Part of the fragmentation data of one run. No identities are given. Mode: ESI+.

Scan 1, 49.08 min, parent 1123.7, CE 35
994.6 7
995.6 4
1037.6 4
1065.6 100
1066.6 60
1067.7 21
1105.7 25
1106.7 17
1107.7 5

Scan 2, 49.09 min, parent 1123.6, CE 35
994.6 6
995.7 4
1065.7 100
1066.6 57
1067.6 18
1105.6 23
1106.6 17
1107.7 5

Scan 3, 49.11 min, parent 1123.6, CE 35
994.6 7
995.6 6
1065.6 100
1066.6 63
1067.7 20
1105.6 24
1106.7 17
1107.7 4

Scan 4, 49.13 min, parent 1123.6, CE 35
994.6 6
1037.6 4
1065.6 100
1066.6 63
1067.7 18
1105.7 25
1106.7 19
1107.7 6

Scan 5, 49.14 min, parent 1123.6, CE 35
994.6 7
1065.6 100
1066.6 60
1067.7 18
1105.7 25
1106.7 15
1107.8 5

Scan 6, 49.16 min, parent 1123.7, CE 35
994.6 8
995.6 4
1065.6 100
1066.7 63
1067.7 22
1095.7 4
1105.6 24
1106.7 16
1107.7 5

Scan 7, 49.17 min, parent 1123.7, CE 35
994.6 7
1065.6 100
1066.7 65
1067.7 21
1105.6 23
1106.6 15
1107.7 5

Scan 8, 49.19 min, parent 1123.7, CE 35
994.6 7
995.6 5
1065.6 100
1066.6 63
1067.6 20
1105.6 26
1106.7 14
1107.6 6

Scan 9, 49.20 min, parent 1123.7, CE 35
994.6 8
995.6 4
1065.6 100
1066.6 60
1067.6 21
1105.7 23
1106.7 16
1107.7 5

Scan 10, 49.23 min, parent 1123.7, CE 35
994.6 7
1038.6 4
1065.6 100
1066.6 68
1067.6 19
1095.6 5
1105.7 22
1106.6 14
1107.7 5

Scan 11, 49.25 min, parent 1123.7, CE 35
994.6 7
995.6 6
1037.6 4
1065.6 100
1066.6 58
1067.6 18
1105.6 23
1106.7 15
1107.7 5

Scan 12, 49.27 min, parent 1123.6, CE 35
994.6 8
995.6 5
1065.6 100
1066.6 60
1067.6 17
1095.6 4
1105.6 26
1106.7 15
1107.7 5

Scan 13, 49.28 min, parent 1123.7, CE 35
994.5 6
995.6 4
1065.6 100
1066.6 62
1067.7 19
1105.6 25
1106.7 15
1107.7 5

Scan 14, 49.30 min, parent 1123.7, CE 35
994.6 7
1037.6 4
1065.6 100
1066.6 62
1067.6 20
1105.6 23
1106.6 15
1107.7 6

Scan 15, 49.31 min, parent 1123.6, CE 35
994.6 8
995.6 6
1065.6 100
1066.6 63
1067.6 18
1095.6 4
1105.7 23
1106.7 14
1107.7 5

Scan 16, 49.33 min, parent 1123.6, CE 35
994.6 9
995.6 4
1037.6 4
1065.6 100
1066.6 64
1067.6 20
1105.6 27
1106.6 15
1107.7 5

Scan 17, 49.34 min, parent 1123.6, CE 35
994.6 9
995.6 5
1065.6 100
1066.7 62
1067.7 20
1095.7 4
1105.6 24
1106.7 14
1107.8 5

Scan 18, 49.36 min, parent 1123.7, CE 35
994.6 8
995.7 5
1065.6 100
1066.6 65
1067.7 20
1105.6 23
1106.7 15
1107.6 5

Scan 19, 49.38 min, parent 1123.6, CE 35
994.6 8
1065.6 100
1066.6 64
1067.8 18
1105.6 26
1106.7 18
1107.7 5

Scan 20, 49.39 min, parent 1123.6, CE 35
994.6 6
995.6 5
1065.6 100
1066.6 62
1067.7 17
1105.6 23
1106.6 15
1107.7 4

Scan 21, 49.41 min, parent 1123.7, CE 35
994.7 6
995.5 4
1037.6 4
1065.6 100
1066.6 59
1067.6 19
1105.6 22
1106.7 13
1107.6 5

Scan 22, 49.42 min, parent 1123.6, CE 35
994.5 7
995.6 5
1065.6 100
1066.6 62
1067.7 16
1105.6 21
1106.7 14
1107.7 4

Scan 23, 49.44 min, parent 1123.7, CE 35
994.5 8
1037.8 4
1065.6 100
1066.6 60
1067.7 20
1105.6 20
1106.7 16
1107.7 4

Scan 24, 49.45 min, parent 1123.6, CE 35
994.7 8
1065.6 100
1066.6 64
1067.6 18
1105.6 26
1106.7 13
1107.7 4

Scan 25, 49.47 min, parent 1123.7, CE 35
994.5 8
995.5 6
1065.6 100
1066.6 65
1067.7 19
1105.6 23
1106.6 17
1107.6 6

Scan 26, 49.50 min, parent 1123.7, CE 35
994.6 9
995.6 4
1065.6 100
1066.6 60
1067.7 17
1105.6 24
1106.6 15
1107.7 6

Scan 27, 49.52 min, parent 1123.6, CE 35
994.5 8
1065.7 100
1066.7 60
1067.6 17
1105.7 21
1106.7 15
1107.7 5

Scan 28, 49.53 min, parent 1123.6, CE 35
994.6 8
1065.6 100
1066.6 62
1067.6 18
1105.7 23
1106.6 13
1107.7 4

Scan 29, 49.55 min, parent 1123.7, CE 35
994.6 6
995.6 4
1065.6 100
1066.6 65
1067.7 19
1095.6 4
1105.7 23
1106.7 15
1107.7 5

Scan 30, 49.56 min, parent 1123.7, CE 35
994.5 8
995.6 4
1037.6 4
1065.6 100
1066.6 61
1067.7 18
1105.7 24
1106.7 16
1107.8 5

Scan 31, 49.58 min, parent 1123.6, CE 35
994.5 8
995.6 4
1065.6 100
1066.6 60
1067.6 23
1105.7 22
1106.7 15
1107.7 6

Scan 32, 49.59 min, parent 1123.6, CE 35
994.6 7
1065.6 100
1066.6 68
1067.6 18
1105.6 25
1106.6 16
1107.6 6

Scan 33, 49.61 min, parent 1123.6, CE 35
994.5 6
1065.7 100
1066.6 61
1067.6 18
1095.7 4
1105.7 23
1106.7 14
1107.6 5

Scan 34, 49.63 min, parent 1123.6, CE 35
994.6 7
995.6 6
1065.6 100
1066.6 62
1067.7 19
1095.6 4
1105.6 23
1106.7 16
1107.7 5

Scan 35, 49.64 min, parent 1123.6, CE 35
994.5 6
1065.7 100
1066.7 62
1067.6 20
1105.7 22
1106.7 14
1107.7 5

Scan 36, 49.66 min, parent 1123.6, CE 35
994.6 7
995.6 6
1065.6 100
1066.6 64
1067.7 20
1095.6 4
1105.7 23
1106.7 15
1107.7 5

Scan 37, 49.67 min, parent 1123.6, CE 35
994.6 8
995.6 4
1065.6 100
1066.6 61
1067.7 17
1105.6 21
1106.6 14
1107.8 5

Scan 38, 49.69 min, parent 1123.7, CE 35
994.6 8
1065.6 100
1066.6 61
1067.7 22
1105.6 24
1106.6 17
1107.6 6

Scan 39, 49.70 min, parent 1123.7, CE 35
994.6 8
995.5 4
1037.7 5
1065.6 100
1066.7 57
1067.6 20
1105.7 22
1106.7 13
1107.8 4

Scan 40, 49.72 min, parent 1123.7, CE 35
994.5 8
995.6 5
1065.6 100
1066.7 61
1067.8 18
1105.7 22
1106.6 15
1107.7 6

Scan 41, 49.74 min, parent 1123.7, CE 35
994.6 7
1065.7 100
1066.6 62
1067.7 20
1095.7 4
1105.6 23
1106.7 14
1107.8 5

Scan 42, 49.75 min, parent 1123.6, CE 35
994.6 6
995.6 6
1037.6 4
1065.7 100
1066.6 62
1067.7 22
1105.7 22
1106.7 15
1107.7 5

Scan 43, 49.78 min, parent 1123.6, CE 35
994.6 7
1065.6 100
1066.7 64
1067.6 19
1095.6 4
1105.7 28
1106.7 14

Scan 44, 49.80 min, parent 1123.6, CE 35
994.6 7
1065.7 100
1066.6 58
1067.6 19
1095.8 5
1105.7 22
1106.7 14
1107.7 5

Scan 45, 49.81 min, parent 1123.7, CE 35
994.5 7
995.6 5
1065.6 100
1066.7 65
1067.7 18
1105.6 23
1106.7 15
1107.8 6

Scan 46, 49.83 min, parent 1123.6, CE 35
994.5 6
1065.6 100
1066.6 61
1067.6 18
1105.7 22
1106.7 15
1107.7 6

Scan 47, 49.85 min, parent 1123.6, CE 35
994.6 9
995.6 4
1065.7 100
1066.7 62
1067.7 19
1105.7 21
1106.7 15

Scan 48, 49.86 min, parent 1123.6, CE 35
994.6 7
995.7 4
1065.6 100
1066.6 58
1067.7 19
1105.7 24
1106.6 15
1107.8 6

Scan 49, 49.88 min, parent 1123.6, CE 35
994.6 9
1065.6 100
1066.6 63
1067.6 16
1105.6 25
1106.6 16
1107.7 5

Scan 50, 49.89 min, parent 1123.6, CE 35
994.6 9
1065.6 100
1066.6 65
1067.7 19
1105.6 23
1106.6 17
1107.8 6

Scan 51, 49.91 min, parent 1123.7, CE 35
994.6 8
995.5 6
1037.6 4
1065.6 100
1066.6 68
1067.6 19
1105.7 25
1106.7 16
1107.7 6

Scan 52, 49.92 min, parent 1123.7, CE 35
994.6 4
995.6 6
1037.6 5
1065.6 100
1066.6 56
1067.7 22
1095.8 4
1105.7 21
1106.6 14
1107.7 6

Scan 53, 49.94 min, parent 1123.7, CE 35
994.6 7
995.5 4
1065.6 100
1066.6 60
1067.7 18
1105.7 25
1106.6 14
1107.6 4

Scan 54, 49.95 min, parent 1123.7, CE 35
994.6 7
995.6 4
1065.6 100
1066.6 60
1067.6 22
1105.7 25
1106.7 14

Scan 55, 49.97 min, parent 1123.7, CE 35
994.5 9
995.7 4
1037.6 4
1065.6 100
1066.6 64
1067.7 18
1105.6 22
1106.6 16
1107.6 6

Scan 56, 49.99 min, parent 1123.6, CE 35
994.6 7
995.7 5
1065.6 100
1066.6 60
1067.6 17
1105.6 24
1106.6 16
1107.8 5

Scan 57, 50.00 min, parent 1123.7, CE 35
994.6 6
1065.7 100
1066.7 61
1067.6 18
1095.7 4
1105.7 23
1106.6 16
1107.7 6

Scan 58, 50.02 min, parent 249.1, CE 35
101.0 7
115.0 33
117.0 12
173.0 100
174.2 5
175.0 7
231.0 5

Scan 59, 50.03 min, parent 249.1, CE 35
101.0 5
115.0 32
117.0 15
133.2 5
173.0 100
174.1 8
175.0 6
231.0 6

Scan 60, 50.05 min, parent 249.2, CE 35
101.0 5
115.0 36
117.0 10
173.0 100
174.0 5
175.0 6
231.0 5

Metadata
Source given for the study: Lotus japonicus
Instrument: LTQ-FT (Thermo Fisher Scientific)
This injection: organism: Lotus japonicus; ecotype: MG-20; tissue: stem
Study: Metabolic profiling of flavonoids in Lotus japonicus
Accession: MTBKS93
